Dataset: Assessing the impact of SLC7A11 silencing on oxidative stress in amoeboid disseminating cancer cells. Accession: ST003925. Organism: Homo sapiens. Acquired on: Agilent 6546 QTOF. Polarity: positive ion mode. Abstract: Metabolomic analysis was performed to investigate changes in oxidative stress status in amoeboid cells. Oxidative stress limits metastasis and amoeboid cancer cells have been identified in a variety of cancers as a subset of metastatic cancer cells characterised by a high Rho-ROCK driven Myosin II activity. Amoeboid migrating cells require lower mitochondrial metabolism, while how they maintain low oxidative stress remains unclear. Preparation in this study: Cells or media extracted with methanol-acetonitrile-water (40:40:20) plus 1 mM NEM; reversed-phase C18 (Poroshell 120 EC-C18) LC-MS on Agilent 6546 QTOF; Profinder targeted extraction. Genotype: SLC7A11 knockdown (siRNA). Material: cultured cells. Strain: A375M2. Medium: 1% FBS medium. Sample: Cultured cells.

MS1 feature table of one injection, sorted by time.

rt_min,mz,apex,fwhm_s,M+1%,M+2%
11.93,1200.197,1.9e4,8,-,-
11.93,1200.130,1.8e4,6,75,-
11.93,1050.555,1.8e4,7,93,-
11.93,1050.493,1.8e4,7,65,-
11.93,1203.480,1.8e4,7,45,-
11.93,1051.926,1.8e4,6,-,-
11.93,1201.912,1.8e4,7,-,-
11.93,1123.388,1.8e4,7,52,-
11.93,1201.989,1.8e4,6,50,-
11.93,1201.770,1.8e4,7,-,-
11.93,1050.371,1.7e4,9,-,-
11.93,1203.200,1.7e4,7,-,-
11.93,1203.412,1.7e4,7,-,-
11.93,1203.268,1.7e4,6,-,-
11.93,1201.696,1.7e4,6,-,-
11.93,1123.119,1.7e4,8,-,-
11.93,1292.369,1.6e4,6,-,-
11.93,1051.678,1.6e4,8,-,-
11.93,1051.620,1.6e4,9,-,-
11.93,1122.055,1.5e4,7,108,-
11.93,1292.447,1.5e4,7,-,-
11.93,1123.191,1.5e4,7,-,-
11.93,1051.864,1.5e4,8,93,-
11.93,1053.050,1.5e4,8,54,-
11.93,1123.453,1.5e4,7,71,-
11.93,1053.182,1.4e4,8,-,-
11.93,1292.523,1.4e4,7,-,-
11.93,1120.659,1.3e4,8,-,-
11.93,989.990,1.3e4,6,-,-
11.93,1054.489,1.3e4,10,63,-
11.93,1292.608,1.3e4,7,-,-
11.93,988.756,1.3e4,7,74,-
11.93,1054.365,1.3e4,5,-,-
11.93,1294.364,1.3e4,5,-,-
11.93,1052.052,1.2e4,5,-,-
11.93,1203.769,1.2e4,8,70,-
11.93,991.106,1.2e4,7,-,-
11.93,1199.988,1.2e4,6,153,-
11.93,1203.340,1.1e4,8,62,-
11.93,1124.776,1.1e4,7,66,-
11.93,1053.114,1.1e4,9,-,-
11.93,1124.380,1.1e4,6,-,-
11.93,1053.241,1.1e4,13,-,-
11.93,1050.115,1.0e4,6,-,-
11.93,1294.143,9.9e3,6,-,-
11.93,1124.720,9.8e3,6,-,-
11.93,1053.424,9.6e3,8,-,-
11.93,1133.516,9.6e3,7,-,-
11.93,1135.116,9.4e3,5,-,-
11.93,1292.217,9.3e3,14,-,-
11.93,988.515,9.2e3,9,-,-
11.93,1134.851,9.0e3,9,-,-
11.93,1204.841,8.9e3,5,-,-
11.93,991.168,8.9e3,6,-,-
11.93,989.880,8.8e3,5,-,-
11.93,1292.898,8.6e3,5,-,-
11.93,991.220,8.5e3,4,-,-
11.93,1215.983,8.5e3,4,-,-
11.93,1400.323,8.5e3,7,-,-
11.93,1125.913,8.1e3,7,-,-
11.93,1295.979,8.0e3,6,-,-
11.93,1206.692,7.9e3,7,-,-
11.93,991.403,7.9e3,6,97,-
11.93,1215.906,7.7e3,4,-,-
11.93,1124.853,7.6e3,5,-,-
11.93,992.638,7.3e3,11,-,-
11.93,988.935,7.2e3,8,-,-
11.93,1064.055,6.9e3,6,-,-
11.93,1061.301,6.8e3,15,-,-
11.93,1214.193,6.8e3,6,-,-
11.94,1200.279,2.3e4,6,-,-
11.94,1121.722,2.1e4,7,-,-
11.94,1120.322,2.0e4,6,-,-
11.94,1200.344,2.0e4,6,-,-
11.94,1050.362,1.9e4,8,-,-
11.94,1050.303,1.9e4,7,-,-
11.94,1050.430,1.9e4,8,40,-
11.94,1200.418,1.8e4,7,-,-
11.94,1201.839,1.8e4,8,-,-
11.94,1201.927,1.8e4,7,-,-
11.94,1123.254,1.8e4,7,55,-
11.94,1202.056,1.6e4,6,45,-
11.94,1203.555,1.5e4,8,-,-
11.94,1122.116,1.5e4,5,-,-
11.94,1292.596,1.4e4,6,-,-
11.94,1051.988,1.4e4,7,104,-
11.94,1292.755,1.4e4,7,-,-
11.94,1200.057,1.4e4,5,105,-
11.94,1292.293,1.4e4,7,-,-
11.94,1122.986,1.4e4,6,113,-
11.94,1121.521,1.3e4,8,152,-
11.94,1054.425,1.3e4,7,-,-
11.94,988.639,1.3e4,10,-,-
11.94,989.931,1.2e4,6,-,-
11.94,1214.558,1.2e4,8,-,-
11.94,1124.590,1.2e4,7,-,-
11.94,1203.124,1.2e4,8,117,-
11.94,1201.626,1.2e4,8,113,-
11.94,1123.523,1.2e4,7,92,-
11.94,1053.302,1.2e4,6,-,-
